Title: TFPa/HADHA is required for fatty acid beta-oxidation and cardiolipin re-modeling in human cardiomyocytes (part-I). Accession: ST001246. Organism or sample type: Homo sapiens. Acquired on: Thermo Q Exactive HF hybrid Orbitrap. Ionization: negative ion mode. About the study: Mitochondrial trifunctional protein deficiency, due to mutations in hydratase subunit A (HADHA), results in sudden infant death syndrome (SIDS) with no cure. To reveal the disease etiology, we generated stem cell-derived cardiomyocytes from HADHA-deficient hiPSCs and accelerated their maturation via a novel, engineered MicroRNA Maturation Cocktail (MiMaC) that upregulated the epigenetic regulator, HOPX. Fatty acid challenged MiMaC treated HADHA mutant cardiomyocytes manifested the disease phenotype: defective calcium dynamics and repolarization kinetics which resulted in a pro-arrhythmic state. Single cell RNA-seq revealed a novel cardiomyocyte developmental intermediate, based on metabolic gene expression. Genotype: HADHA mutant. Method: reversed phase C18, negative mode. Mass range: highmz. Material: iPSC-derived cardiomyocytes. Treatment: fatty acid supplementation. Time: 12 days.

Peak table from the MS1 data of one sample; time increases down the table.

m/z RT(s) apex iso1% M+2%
1447.0602 249 7.9e4 - -
1462.1254 249 6.3e4 - -
1241.7751 249 6.3e4 70 -
1507.0397 249 5.8e4 71 -
1475.0295 249 4.9e4 79 44
1587.0467 249 4.7e4 103 63
1531.0420 249 4.4e4 - -
1539.0362 249 3.1e4 - -
1530.0912 249 3.1e4 - -
1563.0914 249 3.0e4 - -
1505.0302 249 2.9e4 - -
1542.1315 249 2.3e4 - -
1537.0222 249 6.1e4 - -
1425.0129 249 4.5e4 73 36
1423.0488 250 3.7e4 80 -
1538.0289 250 5.2e4 - -
1467.0635 250 3.6e4 106 51
1414.0218 250 2.9e4 78 46
1473.0787 250 2.6e4 - -
1564.0525 251 4.9e4 57 -
1667.0400 251 2.1e4 - -
1857.2400 251 4.5e4 100 57
1387.7935 252 6.5e4 66 35
1451.0304 252 4.1e4 100 33
1536.0305 252 2.9e4 - -
1627.0207 252 2.4e4 - -
1222.7497 252 2.2e4 - -
1237.6974 252 1.4e5 65 58
1658.0750 252 1.2e5 93 -
1619.0858 252 7.2e4 - -
1264.7432 252 6.4e4 - -
1283.7214 252 6.2e4 68 30
1596.0749 252 5.8e4 - -
1758.0986 252 5.6e4 89 56
1990.2573 252 4.9e4 - -
1794.0883 252 4.4e4 89 92
1544.0386 252 4.3e4 - -
1953.2666 252 4.2e4 - -
1959.2779 252 3.8e4 57 -
1782.6017 252 3.3e4 - -
